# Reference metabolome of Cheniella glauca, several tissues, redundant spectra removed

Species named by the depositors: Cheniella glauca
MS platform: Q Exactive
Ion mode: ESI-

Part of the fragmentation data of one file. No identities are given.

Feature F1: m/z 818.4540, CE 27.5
#mass,int
61.9870,100

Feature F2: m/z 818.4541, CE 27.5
#mass,int
61.9870,100
293.2121,7
289.1809,5
307.1911,5
291.1964,4
309.2066,2

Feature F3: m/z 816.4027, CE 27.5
#mass,int
61.9870,100

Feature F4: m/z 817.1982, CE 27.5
#mass,int
239.0557,100
149.0598,41
72.9918,21
163.0392,11
177.0547,10
91.0540,6
240.0587,6
133.0649,5
117.0333,5
131.0489,4

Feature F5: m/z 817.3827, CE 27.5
#mass,int
59.0125,100
141.0159,55
61.9870,33
397.1350,11
277.2172,5
359.2199,4
437.1270,4
71.0126,3
415.1483,2
101.0230,2

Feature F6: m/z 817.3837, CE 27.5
#mass,int
59.0125,100
141.0159,53
61.9870,17
397.1348,12
277.2172,6
197.1177,6
359.2206,4
437.1270,4
209.1176,4
71.0125,3

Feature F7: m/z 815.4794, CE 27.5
#mass,int
209.1176,100
277.2171,73
227.1280,12
253.0924,7
278.2206,7
210.1208,6
83.0489,5
163.1124,5
59.0125,5
235.0823,4

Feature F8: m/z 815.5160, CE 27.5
#mass,int
815.5154,100
255.2327,64
85.0282,21
113.0232,17
75.0074,16
71.0125,14
59.0125,11
171.1016,10
99.0074,10
69.9900,9

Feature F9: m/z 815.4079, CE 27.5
#mass,int
211.1333,100
223.1334,83
397.1348,44
59.0125,23
71.0125,21
89.0232,18
101.0232,15
415.1455,9
113.0232,9
195.1384,9

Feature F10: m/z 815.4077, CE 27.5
#mass,int
211.1333,100
223.1334,84
397.1348,43
59.0125,25
71.0125,19
89.0231,18
101.0232,15
195.1383,10
113.0233,9
415.1458,9

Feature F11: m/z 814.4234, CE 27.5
#mass,int
61.9870,100

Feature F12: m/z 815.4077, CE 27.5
#mass,int
211.1333,100
223.1334,85
397.1349,41
59.0125,24
71.0125,21
89.0231,17
101.0232,15
195.1384,10
415.1453,9
113.0233,8
